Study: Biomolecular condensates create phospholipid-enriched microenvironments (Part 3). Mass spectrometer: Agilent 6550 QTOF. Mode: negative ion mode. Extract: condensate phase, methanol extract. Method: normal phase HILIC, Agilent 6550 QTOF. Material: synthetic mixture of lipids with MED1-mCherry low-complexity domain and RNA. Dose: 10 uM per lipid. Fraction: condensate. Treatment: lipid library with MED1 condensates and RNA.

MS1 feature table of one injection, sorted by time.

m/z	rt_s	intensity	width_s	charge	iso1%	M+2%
333.036	580	2.6e4	9	-	-	-
141.017	580	2.1e4	12	-	-	-
351.220	580	1.8e4	10	-	-	-
246.940	581	5.3e4	13	-	-	-
310.902	581	4.5e4	11	-	-	-
313.064	581	4.5e4	9	-	-	-
234.923	581	3.6e4	12	-	-	-
340.002	581	3.0e4	12	-	-	-
605.157	581	2.8e4	6	-	-	-
373.009	581	2.7e4	11	-	-	-
327.081	581	2.4e4	9	-	-	-
344.039	581	1.8e4	7	-	-	-
156.003	581	1.7e4	10	-	-	-
253.003	581	1.7e4	8	-	-	-
387.020	581	1.6e4	8	-	-	-
233.925	582	4.1e4	12	-	-	-
326.030	582	3.7e4	15	-	-	-
417.072	582	3.0e4	15	-	-	-
244.988	582	1.8e4	12	-	-	-
292.945	583	4.4e4	13	-	-	-
190.072	583	3.0e4	5	-	-	-
347.001	583	2.3e4	11	-	-	-
185.057	583	2.1e4	14	-	-	-
288.951	583	1.8e4	5	-	-	-
188.982	584	3.2e4	38	-	-	-
190.035	584	2.0e4	8	-	-	-
154.948	584	1.9e4	10	-	-	-
252.915	584	1.8e4	4	-	-	-
203.067	585	5.1e4	21	-	-	-
399.202	585	4.4e4	6	-	-	-
604.175	585	4.2e4	6	-	-	-
220.989	585	2.0e4	28	-	-	-
312.081	586	4.0e4	8	-	-	-
799.410	586	3.3e4	6	-	-	-
144.547	586	2.0e4	4	-	-	-
368.076	587	5.1e4	9	-	-	-
350.065	587	2.2e4	6	-	-	-
246.109	588	5.0e4	10	-	-	-
161.021	588	2.4e4	29	-	-	-
194.989	589	2.0e4	29	-	-	-
130.993	589	1.8e4	28	-	-	-
144.993	590	5.2e4	34	-	-	-
138.986	590	2.5e4	31	-	-	-
170.992	590	1.9e4	27	-	-	-
68.996	591	5.5e4	35	-	-	-
127.076	591	3.3e4	27	-	-	-
133.014	591	2.5e4	21	-	-	-
94.994	592	4.8e4	18	-	-	-
162.983	592	3.1e4	33	-	-	-
354.696	592	2.8e4	7	-	-	-
168.991	592	2.0e4	30	-	-	-
72.993	592	2.0e4	18	-	-	-
242.987	592	2.0e4	34	-	-	-
234.993	592	1.7e4	15	-	-	-
241.110	593	4.3e4	36	-	-	-
343.020	593	3.6e4	9	-	-	-
207.139	593	3.5e4	37	-	-	-
1205.731	593	1.4e4	4	-	-	-
850.029	594	4.3e4	7	2	92	-
1135.211	594	2.6e4	6	-	-	-
211.134	594	2.5e4	37	-	-	-
94.981	594	2.4e4	33	-	-	-
118.993	594	2.3e4	30	-	-	-
294.179	594	2.1e4	13	-	-	-
213.186	594	1.7e4	13	-	-	-
240.132	594	1.6e4	8	-	-	-
1097.696	594	1.5e4	4	2	132	-
250.146	594	1.5e4	7	-	-	-
131.071	594	1.1e4	4	-	-	-
247.170	594	1.1e4	4	-	-	-
259.003	594	1.1e4	6	-	-	-
74.025	595	4.1e4	11	-	-	-
129.056	595	2.6e4	16	-	-	-
227.040	595	2.4e4	15	-	-	-
44.997	595	2.3e4	14	-	-	-
242.148	595	2.2e4	15	-	-	-
419.170	595	2.0e4	11	-	-	-
255.165	595	1.8e4	7	-	-	-
101.061	595	1.6e4	15	-	-	-
170.014	595	1.3e4	6	-	-	-
1064.687	595	1.3e4	4	-	-	-
1383.876	595	1.2e4	5	-	-	-
592.292	595	1.1e4	5	-	-	-
169.017	596	5.3e4	41	-	-	-
131.035	596	5.0e4	18	-	-	-
170.083	596	4.7e4	17	-	-	-
344.005	596	3.8e4	14	-	-	-
199.171	596	2.9e4	38	-	-	-
157.123	596	2.6e4	17	-	-	-
153.056	596	2.1e4	14	-	-	-
143.108	596	1.9e4	14	-	-	-
195.139	596	1.6e4	7	-	-	-
227.129	596	1.6e4	8	-	-	-
159.066	596	1.5e4	12	-	-	-
143.074	596	1.5e4	8	-	-	-
297.279	596	1.5e4	8	-	-	-
481.312	596	1.4e4	6	-	-	-
352.216	596	1.2e4	6	-	-	-
199.134	596	1.2e4	5	-	-	-
626.366	596	1.0e4	4	-	-	-
895.044	597	4.1e4	17	2	91	-
253.144	597	1.8e4	13	-	-	-
244.988	597	1.8e4	14	-	-	-
269.139	597	1.8e4	13	-	-	-
236.141	597	1.8e4	13	-	-	-
1143.711	597	1.6e4	5	-	-	-
157.000	597	1.6e4	12	-	-	-
275.165	597	1.6e4	12	-	-	-
185.155	597	1.5e4	7	-	-	-
129.092	597	1.4e4	12	-	-	-
530.301	597	1.4e4	7	-	-	-
648.373	598	3.5e4	12	2	57	-
379.251	598	2.3e4	14	-	-	-
324.189	598	1.3e4	7	-	-	-
400.703	599	4.5e4	10	2	44	-
351.220	599	2.1e4	13	-	-	-
647.377	600	4.7e4	16	2	68	-
233.079	600	4.5e4	9	-	-	-
157.098	600	4.0e4	12	-	-	-
310.902	600	2.9e4	9	-	-	-
201.088	600	2.6e4	11	-	-	-
176.943	600	2.6e4	6	-	-	-
405.158	600	1.8e4	11	-	-	-
98.965	600	1.7e4	6	-	-	-
141.017	600	1.6e4	12	-	-	-
191.013	600	1.5e4	5	-	-	-
288.999	600	1.5e4	8	-	-	-
281.102	600	1.3e4	11	-	-	-
249.976	600	1.3e4	10	-	-	-
582.377	601	4.7e4	8	1	34	-
132.924	601	4.6e4	32	-	-	-
174.041	601	2.8e4	30	-	-	-
194.906	601	2.3e4	4	-	-	-
174.938	601	2.3e4	5	-	-	-
668.290	601	2.0e4	12	-	-	-
174.953	601	1.9e4	12	-	-	-
340.002	601	1.8e4	12	-	-	-
728.257	601	1.7e4	9	-	-	-
263.073	601	1.5e4	10	-	-	-
265.145	601	1.2e4	10	-	-	-
292.892	602	4.5e4	9	-	-	-
145.039	602	4.4e4	6	-	-	-
399.712	602	3.4e4	13	2	42	-
292.945	602	2.7e4	10	-	-	-
233.925	602	2.5e4	9	-	-	-
611.205	602	2.5e4	6	-	-	-
234.922	602	2.4e4	8	-	-	-
326.029	602	2.4e4	8	-	-	-
417.072	602	2.3e4	11	-	-	-
351.047	602	2.2e4	8	-	-	-
238.892	602	1.9e4	7	-	-	-
369.057	602	1.9e4	5	-	-	-
154.948	602	1.8e4	13	-	-	-
391.008	602	1.7e4	10	-	-	-
186.974	603	2.9e4	33	-	-	-
406.026	603	1.9e4	7	-	-	-
156.003	603	1.7e4	14	-	-	-
366.608	604	1.9e4	8	-	-	-
1142.711	606	2.2e4	13	2	107	-
540.330	610	3.0e4	22	-	-	-
1281.747	616	4.3e4	8	-	-	-
366.609	616	3.0e4	4	-	-	-
651.356	618	4.2e4	5	2	70	-
1100.477	619	4.8e4	8	1	67	-
238.892	620	5.0e4	11	-	-	-
123.044	622	5.4e4	15	-	-	-
145.540	622	3.4e4	8	-	-	-
283.264	624	4.6e4	8	-	-	-
117.019	624	4.5e4	13	-	-	-
130.944	624	4.2e4	6	-	-	-
405.024	624	3.6e4	4	-	-	-
261.073	624	3.4e4	8	-	-	-
215.067	624	3.1e4	7	-	-	-
172.958	625	4.5e4	7	-	-	-
262.069	625	3.6e4	5	-	-	-
333.039	626	3.8e4	7	-	-	-
935.183	629	4.9e4	5	-	-	-
1031.308	639	5.3e4	4	-	-	-
313.065	644	5.0e4	6	-	-	-
935.193	645	4.1e4	5	-	-	-
313.065	658	5.6e4	148	-	-	-
554.346	659	3.9e4	20	-	-	-
244.954	660	4.3e4	18	-	-	-
242.904	660	4.2e4	18	-	-	-
246.950	660	2.6e4	16	-	-	-
324.872	660	2.0e4	4	-	-	-
262.910	661	5.2e4	15	-	-	-
322.877	661	4.5e4	14	-	-	-
174.953	661	4.2e4	63	-	-	-
264.907	661	3.2e4	21	-	-	-
426.850	661	2.8e4	13	-	-	-
564.794	661	2.7e4	15	-	-	-
346.877	661	2.4e4	18	-	-	-
382.842	661	2.4e4	6	-	-	-
318.885	662	3.8e4	16	-	-	-
96.976	662	3.2e4	58	-	-	-
366.883	662	2.7e4	14	-	-	-
181.940	662	2.3e4	15	-	-	-
260.914	664	2.2e4	12	-	-	-
182.938	664	2.1e4	11	-	-	-
566.790	664	1.9e4	6	-	-	-
562.798	664	1.8e4	10	-	-	-
424.854	665	4.1e4	19	-	-	-
185.057	665	2.3e4	6	-	-	-
185.082	665	1.9e4	9	-	-	-
141.067	666	3.4e4	8	-	-	-
88.040	667	4.5e4	8	-	-	-
141.017	667	3.0e4	92	-	-	-
484.821	667	2.5e4	17	-	-	-
422.858	668	2.2e4	15	-	-	-
344.881	670	4.8e4	29	-	-	-
226.944	670	3.2e4	22	-	-	-
285.914	671	4.6e4	27	-	-	-
482.825	671	3.9e4	23	-	-	-
480.829	672	2.7e4	21	-	-	-
283.918	673	4.8e4	29	-	-	-
175.073	674	3.0e4	6	-	-	-
234.158	675	2.2e4	20	-	-	-
342.886	676	5.4e4	29	1	37	-
224.948	676	3.9e4	29	-	-	-
674.290	677	2.7e4	5	-	-	-
283.264	678	5.2e4	281	-	-	-
966.381	678	2.9e4	7	-	-	-
336.642	678	2.4e4	6	-	-	-
143.978	678	2.3e4	8	-	-	-
417.064	679	3.5e4	58	-	-	-
156.997	682	3.7e4	58	-	-	-
323.186	682	2.3e4	26	-	-	-
606.158	684	4.7e4	148	-	-	-
85.008	684	3.3e4	36	-	-	-
162.984	684	3.1e4	42	-	-	-
61.988	684	2.4e4	10	-	-	-
919.227	686	2.5e4	32	-	-	-
222.952	688	3.3e4	33	-	-	-
232.083	690	5.3e4	8	-	-	-
117.019	693	3.8e4	206	-	-	-
203.946	694	4.7e4	66	-	-	-
473.034	699	2.5e4	13	-	-	-
130.944	703	2.7e4	24	-	-	-
200.950	705	3.9e4	76	-	-	-
329.616	706	5.5e4	10	-	-	-
660.238	706	3.9e4	8	-	-	-
354.132	706	2.7e4	5	-	-	-
115.921	707	4.2e4	130	-	-	-
323.186	713	2.5e4	22	-	-	-
405.024	716	2.6e4	18	-	-	-
352.052	717	2.4e4	7	-	-	-
289.489	719	2.5e4	8	-	-	-
123.044	721	2.6e4	9	-	-	-
392.011	737	3.2e4	120	-	-	-
174.952	737	2.5e4	8	-	-	-
289.275	760	5.2e4	16	-	-	-
310.174	761	2.4e4	21	-	-	-
289.490	786	2.7e4	10	-	-	-
289.282	811	5.4e4	7	-	-	-
261.073	811	3.0e4	165	-	-	-
310.174	815	2.7e4	57	-	-	-
392.010	820	2.4e4	7	-	-	-
333.039	834	4.3e4	274	-	-	-
340.001	848	4.1e4	267	-	-	-
313.065	850	2.5e4	11	-	-	-
289.278	866	5.5e4	17	-	-	-
289.519	875	2.8e4	9	-	-	-
117.019	875	2.7e4	15	-	-	-
123.044	875	2.5e4	7	-	-	-
487.049	878	2.5e4	6	-	-	-
289.279	879	5.5e4	10	-	-	-
242.080	888	4.3e4	7	-	-	-
273.590	889	3.8e4	9	-	-	-
840.276	889	3.7e4	10	-	-	-
548.186	889	3.2e4	7	-	-	-
289.273	895	5.5e4	8	-	-	-
154.949	920	3.0e4	21	-	-	-
123.044	926	2.4e4	7	-	-	-
487.050	942	3.2e4	106	-	-	-
491.044	943	4.5e4	223	-	-	-
595.019	943	2.7e4	9	-	-	-
288.950	950	4.0e4	258	-	-	-
207.139	952	2.7e4	39	-	-	-
316.044	954	3.9e4	222	-	-	-
607.132	968	3.5e4	94	-	-	-
373.009	970	3.8e4	184	-	-	-
484.879	982	3.0e4	56	-	-	-
605.155	983	5.0e4	47	-	-	-
153.004	988	2.7e4	8	-	-	-
379.909	990	2.9e4	21	-	-	-
380.906	993	5.5e4	131	-	-	-
258.921	1000	5.2e4	182	-	-	-
272.937	1002	3.2e4	75	-	-	-
350.914	1008	5.6e4	139	-	-	-
261.073	1019	3.0e4	33	-	-	-
123.044	1024	2.9e4	37	-	-	-
340.001	1030	2.7e4	22	-	-	-
405.159	1033	3.1e4	24	-	-	-
300.005	1034	9.5e3	10	-	-	-
453.998	1035	2.1e4	18	-	-	-
241.109	1035	2.0e4	12	-	-	-
170.082	1035	1.8e4	16	-	-	-
311.176	1036	1.4e4	19	-	-	-
468.015	1036	1.0e4	13	-	-	-
118.993	1036	9.6e3	37	-	-	-
186.085	1036	9.3e3	23	-	-	-
129.019	1036	8.4e3	21	-	-	-
380.906	1036	7.3e3	9	-	-	-
419.174	1037	1.2e4	18	-	-	-
295.156	1037	1.0e4	36	-	-	-
247.170	1037	9.0e3	54	-	-	-
161.020	1037	8.6e3	13	-	-	-
130.994	1037	7.7e3	24	-	-	-
265.180	1037	7.5e3	40	-	-	-
508.055	1037	6.5e3	8	-	-	-
103.920	1037	5.7e3	5	-	-	-
236.105	1037	5.7e3	14	-	-	-
127.076	1038	2.7e4	23	-	-	-
325.169	1038	1.4e4	18	-	-	-
174.041	1038	1.0e4	12	-	-	-
257.139	1038	9.8e3	23	-	-	-
317.038	1038	6.7e3	6	-	-	-
159.066	1038	6.2e3	20	-	-	-
281.070	1038	6.0e3	10	-	-	-
139.997	1038	5.8e3	8	-	-	-
168.989	1039	1.4e4	32	-	-	-
284.267	1039	7.8e3	30	-	-	-
247.941	1039	7.7e3	33	-	-	-
294.981	1039	6.6e3	24	-	-	-
308.998	1039	5.6e3	19	-	-	-
283.118	1039	5.1e3	17	-	-	-
224.948	1039	4.8e3	6	-	-	-
497.151	1040	2.8e4	19	-	-	-
116.928	1040	2.6e4	23	-	-	-
115.921	1040	2.2e4	126	-	-	-
222.956	1040	1.3e4	6	-	-	-
227.092	1040	1.1e4	15	-	-	-
256.236	1040	7.3e3	39	-	-	-
209.934	1040	6.9e3	9	-	-	-
327.181	1040	6.7e3	18	-	-	-
227.164	1040	3.7e3	6	-	-	-
467.140	1041	3.4e4	14	1	30	15
210.932	1041	2.5e4	15	-	-	-
144.993	1041	1.6e4	50	-	-	-
481.155	1041	1.1e4	19	-	-	-
326.995	1041	7.2e3	13	-	-	-
143.072	1041	7.0e3	27	-	-	-
279.160	1041	6.6e3	13	-	-	-
214.968	1041	5.6e3	13	-	-	-
211.973	1041	4.9e3	8	-	-	-
364.890	1041	4.7e3	8	-	-	-
247.996	1041	4.0e3	8	-	-	-
103.004	1042	4.5e4	17	-	-	-
292.892	1042	3.4e4	34	-	-	-
561.112	1042	1.6e4	14	1	28	-
130.945	1042	1.5e4	116	-	-	-
155.948	1042	1.0e4	52	-	-	-
351.221	1042	6.8e3	19	-	-	-
258.992	1042	6.8e3	12	-	-	-
379.252	1042	6.7e3	18	-	-	-
545.117	1042	6.4e3	9	-	-	-
234.979	1042	5.7e3	17	-	-	-
499.151	1042	5.3e3	8	-	-	-
211.097	1042	5.0e3	11	-	-	-
178.995	1042	4.8e3	8	-	-	-
360.045	1042	4.7e3	11	-	-	-
337.050	1042	4.4e3	9	-	-	-
276.969	1043	3.5e4	15	-	-	-
310.902	1043	3.0e4	30	1	24	21
235.953	1043	2.4e4	16	-	-	-
359.046	1043	2.2e4	18	-	-	-
286.912	1043	2.1e4	15	-	-	-
73.029	1043	1.5e4	19	-	-	-
498.153	1043	9.1e3	18	-	-	-
72.993	1043	7.7e3	18	-	-	-
293.891	1043	7.2e3	20	-	-	-
437.023	1043	5.5e3	11	-	-	-
358.995	1043	5.4e3	18	-	-	-
255.124	1043	5.4e3	6	-	-	-
261.011	1043	5.2e3	18	-	-	-
278.960	1043	4.6e3	8	-	-	-
396.870	1043	4.6e3	8	-	-	-
365.236	1043	4.3e3	11	-	-	-
263.165	1043	3.9e3	12	-	-	-
164.986	1043	3.9e3	7	-	-	-
286.951	1044	1.2e4	35	-	-	-
294.890	1044	6.2e3	14	-	-	-
306.909	1044	5.3e3	9	-	-	-
324.920	1044	4.7e3	6	-	-	-
197.959	1044	4.5e3	11	-	-	-
281.137	1044	4.1e3	9	-	-	-
575.127	1044	4.0e3	6	-	-	-
457.229	1044	3.9e3	8	-	-	-
313.931	1045	2.5e4	15	-	-	-
68.996	1045	2.5e4	128	-	-	-
370.868	1045	1.5e4	25	-	-	-
354.946	1045	1.2e4	15	-	-	-
288.909	1045	9.6e3	14	-	-	-
197.155	1045	8.2e3	37	-	-	-
132.924	1045	7.6e3	44	-	-	-
156.946	1045	7.5e3	33	-	-	-
249.972	1045	7.2e3	23	-	-	-
306.962	1045	7.0e3	27	-	-	-
300.928	1045	4.8e3	8	-	-	-
